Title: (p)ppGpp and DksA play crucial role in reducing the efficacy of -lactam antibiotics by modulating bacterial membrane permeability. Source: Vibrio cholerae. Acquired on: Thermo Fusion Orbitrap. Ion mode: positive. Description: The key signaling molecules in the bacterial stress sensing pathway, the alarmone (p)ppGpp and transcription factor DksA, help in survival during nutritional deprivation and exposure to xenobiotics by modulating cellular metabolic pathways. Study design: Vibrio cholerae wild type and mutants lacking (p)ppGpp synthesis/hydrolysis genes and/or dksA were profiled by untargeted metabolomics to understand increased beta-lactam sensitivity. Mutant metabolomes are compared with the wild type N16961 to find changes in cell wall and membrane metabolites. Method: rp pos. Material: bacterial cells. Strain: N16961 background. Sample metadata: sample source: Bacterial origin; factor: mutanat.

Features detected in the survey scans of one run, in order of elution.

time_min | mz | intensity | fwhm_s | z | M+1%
12.14 | 120.0198 | 1.3e4 | 62 | - | -
12.14 | 107.9669 | 1.2e4 | 69 | - | -
12.14 | 252.9611 | 8.1e3 | 23 | - | -
12.14 | 144.1020 | 6.7e3 | 55 | - | -
12.14 | 220.9348 | 6.4e3 | 18 | - | -
12.14 | 213.1483 | 6.1e3 | 16 | - | -
12.14 | 151.0743 | 5.2e3 | 12 | - | -
12.17 | 123.0033 | 3.2e4 | 35 | - | -
12.17 | 255.1721 | 2.4e4 | 53 | - | -
12.17 | 240.1651 | 1.9e4 | 57 | - | -
12.17 | 457.2715 | 7.1e3 | 27 | - | -
12.17 | 144.9921 | 4.9e3 | 14 | - | -
12.20 | 157.0836 | 3.5e4 | 80 | - | -
12.20 | 140.0319 | 1.8e4 | 53 | - | -
12.20 | 205.0119 | 1.6e4 | 51 | - | -
12.20 | 219.0276 | 1.2e4 | 21 | - | -
12.20 | 192.0084 | 8.1e3 | 43 | - | -
12.20 | 117.1023 | 5.3e3 | 18 | - | -
12.20 | 206.0668 | 4.1e3 | 16 | - | -
12.23 | 299.1984 | 1.4e4 | 41 | - | -
12.23 | 256.0792 | 1.1e4 | 34 | - | -
12.23 | 255.1357 | 7.5e3 | 59 | - | -
12.23 | 187.0014 | 6.6e3 | 34 | - | -
12.23 | 156.0329 | 5.0e3 | 20 | - | -
12.23 | 222.9706 | 4.9e3 | 14 | - | -
12.23 | 99.0442 | 4.9e3 | 14 | - | -
12.26 | 118.0944 | 5.1e3 | 16 | - | -
12.26 | 315.1568 | 4.3e3 | 14 | - | -
12.29 | 136.9896 | 2.0e4 | 80 | - | -
12.29 | 139.0546 | 1.5e4 | 39 | - | -
12.29 | 241.2050 | 9.1e3 | 27 | - | -
12.29 | 175.9884 | 8.6e3 | 32 | - | -
12.29 | 216.1288 | 7.1e3 | 51 | - | -
12.29 | 137.0767 | 5.5e3 | 28 | - | -
12.29 | 133.9588 | 4.9e3 | 14 | - | -
12.29 | 151.0057 | 4.0e3 | 12 | - | -
12.32 | 181.0838 | 6.5e3 | 28 | - | -
12.32 | 185.0806 | 5.7e3 | 28 | - | -
12.32 | 143.9986 | 4.9e3 | 9 | - | -
12.35 | 213.0006 | 1.2e4 | 44 | - | -
12.35 | 277.2139 | 6.0e3 | 39 | - | -
12.35 | 267.2320 | 5.7e3 | 25 | - | -
12.35 | 235.1904 | 5.6e3 | 41 | - | -
12.37 | 305.1904 | 6.1e3 | 43 | - | -
12.37 | 167.0681 | 5.3e3 | 64 | - | -
12.37 | 115.0867 | 4.4e3 | 14 | - | -
12.37 | 274.9387 | 4.1e3 | 20 | - | -
12.40 | 129.0542 | 6.2e3 | 18 | - | -
12.40 | 250.2014 | 5.0e3 | 34 | - | -
12.40 | 289.2374 | 4.6e3 | 14 | - | -
12.43 | 477.1464 | 3.2e4 | 96 | - | -
12.43 | 241.2050 | 1.2e4 | 35 | - | -
12.43 | 479.1434 | 7.3e3 | 60 | - | -
12.43 | 103.0067 | 5.9e3 | 28 | - | -
12.43 | 149.0961 | 5.0e3 | 32 | - | -
12.43 | 194.1469 | 4.9e3 | 57 | - | -
12.46 | 148.9758 | 3.4e4 | 28 | - | -
12.46 | 135.0233 | 2.8e4 | 55 | - | -
12.46 | 171.1016 | 8.0e3 | 35 | - | -
12.46 | 178.0355 | 4.9e3 | 14 | - | -
12.46 | 112.0758 | 4.3e3 | 18 | - | -
12.49 | 159.9823 | 1.1e4 | 57 | - | -
12.49 | 107.0285 | 8.5e3 | 55 | - | -
12.49 | 231.0112 | 4.8e3 | 21 | - | -
12.49 | 158.0965 | 4.2e3 | 9 | - | -
12.52 | 196.0029 | 1.0e4 | 87 | - | -
12.52 | 277.2651 | 1.0e4 | 80 | - | -
12.52 | 138.0550 | 5.2e3 | 14 | - | -
12.55 | 167.1066 | 1.6e4 | 71 | - | -
12.55 | 247.1121 | 4.1e3 | 16 | - | -
12.55 | 203.1067 | 4.0e3 | 25 | - | -
12.58 | 284.9286 | 6.4e3 | 51 | - | -
12.58 | 151.0750 | 5.7e3 | 21 | - | -
12.61 | 217.0319 | 9.9e3 | 53 | - | -
12.61 | 295.0093 | 4.4e3 | 14 | - | -
12.61 | 133.9617 | 3.9e3 | 23 | - | -
12.64 | 149.9974 | 1.6e4 | 89 | - | -
12.64 | 234.9462 | 8.5e3 | 68 | - | -
12.64 | 158.0029 | 5.3e3 | 27 | - | -
12.64 | 153.0525 | 5.0e3 | 27 | - | -
12.64 | 195.1016 | 4.7e3 | 16 | - | -
12.64 | 168.0164 | 4.4e3 | 12 | - | -
12.64 | 262.9831 | 4.4e3 | 20 | - | -
12.67 | 169.1223 | 1.5e4 | 98 | - | -
12.67 | 122.0894 | 4.1e3 | 18 | - | -
12.67 | 206.0668 | 4.0e3 | 21 | - | -
12.67 | 123.0918 | 3.7e3 | 7 | - | -
12.70 | 227.1643 | 6.9e3 | 43 | - | -
12.70 | 115.0380 | 6.5e3 | 37 | - | -
12.70 | 133.9598 | 4.9e3 | 80 | - | -
12.73 | 171.1016 | 8.6e3 | 37 | - | -
12.73 | 173.9849 | 6.1e3 | 66 | - | -
12.73 | 159.1129 | 5.5e3 | 25 | - | -
12.73 | 307.1860 | 4.2e3 | 14 | - | -
12.76 | 151.1482 | 6.1e3 | 30 | - | -
12.79 | 168.0080 | 1.0e4 | 68 | - | -
12.82 | 179.1064 | 4.9e3 | 32 | - | -
12.82 | 278.1833 | 4.5e3 | 23 | - | -
12.82 | 133.9662 | 3.9e3 | 16 | - | -
12.85 | 136.0758 | 6.2e3 | 68 | - | -
12.85 | 267.1957 | 4.7e3 | 43 | - | -
12.85 | 181.0859 | 4.1e3 | 32 | - | -
12.88 | 165.0910 | 1.5e4 | 39 | - | -
12.88 | 173.0802 | 5.8e3 | 35 | - | -
12.88 | 226.1591 | 5.3e3 | 41 | - | -
12.88 | 225.1485 | 5.1e3 | 59 | - | -
12.91 | 478.1462 | 9.4e3 | 73 | - | -
12.91 | 307.1123 | 4.3e3 | 46 | - | -
12.91 | 173.0792 | 4.2e3 | 34 | - | -
12.94 | 175.9852 | 6.9e3 | 9 | - | -
12.94 | 151.9746 | 5.4e3 | 84 | - | -
12.94 | 158.1257 | 5.0e3 | 69 | - | -
12.94 | 186.1570 | 4.2e3 | 12 | - | -
12.97 | 464.1304 | 4.7e3 | 18 | - | -
12.97 | 111.0555 | 4.2e3 | 14 | - | -
13.00 | 165.0910 | 2.0e4 | 12 | - | -
13.00 | 316.1333 | 6.4e3 | 75 | - | -
13.00 | 95.0605 | 5.2e3 | 21 | - | -
13.02 | 521.1361 | 5.3e3 | 11 | - | -
13.02 | 357.0670 | 4.1e3 | 19 | - | -
13.02 | 253.1801 | 3.6e3 | 23 | - | -
13.05 | 257.1361 | 5.7e3 | 11 | - | -
13.05 | 112.0758 | 4.2e3 | 30 | - | -
13.05 | 262.9830 | 3.9e3 | 11 | - | -
13.05 | 88.9528 | 3.3e3 | 14 | - | -
13.08 | 141.0911 | 1.5e4 | 62 | - | -
13.08 | 203.1278 | 7.3e3 | 101 | - | -
13.08 | 597.6781 | 5.3e3 | 19 | - | -
13.08 | 83.0493 | 3.9e3 | 16 | - | -
13.11 | 129.0547 | 8.1e3 | 41 | - | -
13.11 | 332.2877 | 5.4e3 | 32 | - | -
13.11 | 252.1887 | 4.8e3 | 30 | - | -
13.11 | 86.1047 | 4.4e3 | 12 | - | -
13.11 | 189.0006 | 3.7e3 | 29 | - | -
13.14 | 115.0386 | 7.6e3 | 37 | - | -
13.14 | 138.0550 | 4.2e3 | 20 | - | -
13.14 | 203.1431 | 4.1e3 | 25 | - | -
13.17 | 173.1537 | 4.7e3 | 23 | - | -
13.17 | 449.1219 | 4.2e3 | 20 | - | -
13.17 | 185.0806 | 4.1e3 | 14 | - | -
13.17 | 164.1363 | 3.9e3 | 25 | - | -
13.20 | 151.0754 | 8.4e3 | 39 | - | -
13.20 | 203.1067 | 5.8e3 | 25 | - | -
13.20 | 141.0547 | 4.6e3 | 46 | - | -
13.20 | 278.2327 | 3.4e3 | 12 | - | -
13.23 | 165.0909 | 1.8e4 | 9 | - | -
13.23 | 129.0660 | 6.1e3 | 48 | - | -
13.23 | 223.0966 | 5.0e3 | 27 | - | -
13.26 | 117.1024 | 5.3e3 | 25 | - | -
13.26 | 218.1833 | 4.2e3 | 13 | - | -
13.26 | 479.1431 | 4.0e3 | 14 | - | -
13.26 | 102.0632 | 3.1e3 | 13 | - | -
13.29 | 197.1167 | 5.7e3 | 87 | - | -
13.29 | 284.9287 | 5.0e3 | 30 | - | -
13.29 | 428.3820 | 4.5e3 | 9 | - | -
13.29 | 521.1360 | 4.4e3 | 13 | - | -
13.32 | 183.1016 | 1.1e4 | 85 | - | -
13.32 | 199.0955 | 5.1e3 | 18 | - | -
13.32 | 207.1369 | 4.7e3 | 20 | - | -
13.32 | 201.1850 | 4.4e3 | 21 | - | -
13.32 | 152.0165 | 4.3e3 | 30 | - | -
13.35 | 165.0910 | 2.1e4 | 12 | - | -
13.35 | 359.2106 | 4.6e3 | 13 | - | -
13.35 | 195.1002 | 3.8e3 | 32 | - | -
13.38 | 117.0547 | 5.3e3 | 39 | - | -
13.41 | 183.1013 | 1.0e4 | 14 | - | -
13.41 | 138.0550 | 4.4e3 | 21 | - | -
13.44 | 148.9758 | 3.8e4 | 45 | - | -
13.44 | 464.1308 | 5.5e3 | 12 | - | -
13.44 | 189.1122 | 4.1e3 | 14 | - | -
13.44 | 305.2518 | 3.5e3 | 18 | - | -
13.47 | 430.0885 | 6.8e3 | 27 | - | -
13.47 | 98.0602 | 3.4e3 | 19 | - | -
13.50 | 164.1363 | 4.3e3 | 25 | - | -
13.50 | 172.9924 | 4.1e3 | 16 | - | -
13.53 | 162.9914 | 3.4e4 | 11 | - | -
13.53 | 129.0543 | 8.5e3 | 14 | - | -
13.53 | 334.1438 | 5.2e3 | 19 | - | -
13.53 | 173.9615 | 3.7e3 | 9 | - | -
13.59 | 229.1431 | 3.5e3 | 14 | - | -
13.62 | 359.2106 | 4.3e3 | 11 | - | -
13.62 | 175.0965 | 4.0e3 | 39 | - | -
13.62 | 259.1905 | 4.0e3 | 16 | - | -
13.65 | 153.0547 | 5.4e3 | 14 | - | -
13.65 | 117.9894 | 4.4e3 | 12 | - | -
13.65 | 175.9853 | 4.2e3 | 14 | - | -
13.65 | 175.1118 | 3.4e3 | 7 | - | -
13.68 | 148.9758 | 3.9e4 | 11 | - | -
13.68 | 183.1013 | 9.3e3 | 12 | - | -
13.68 | 129.0546 | 6.7e3 | 18 | - | -
13.68 | 279.2724 | 3.9e3 | 27 | - | -
13.68 | 265.2164 | 3.9e3 | 12 | - | -
13.71 | 141.0910 | 1.8e4 | 43 | - | -
13.71 | 151.0754 | 8.8e3 | 21 | - | -
13.71 | 221.0844 | 5.5e3 | 16 | - | -
13.71 | 216.9956 | 4.5e3 | 18 | - | -
13.74 | 165.0910 | 2.6e4 | 21 | - | -
13.74 | 181.0857 | 4.6e3 | 28 | - | -
13.77 | 81.0530 | 4.5e3 | 14 | - | -
13.77 | 321.3194 | 4.1e3 | 37 | - | -
13.80 | 123.0034 | 3.3e3 | 11 | - | -
13.83 | 267.1957 | 4.4e3 | 19 | - | -
13.89 | 148.9758 | 4.0e4 | 9 | - | -
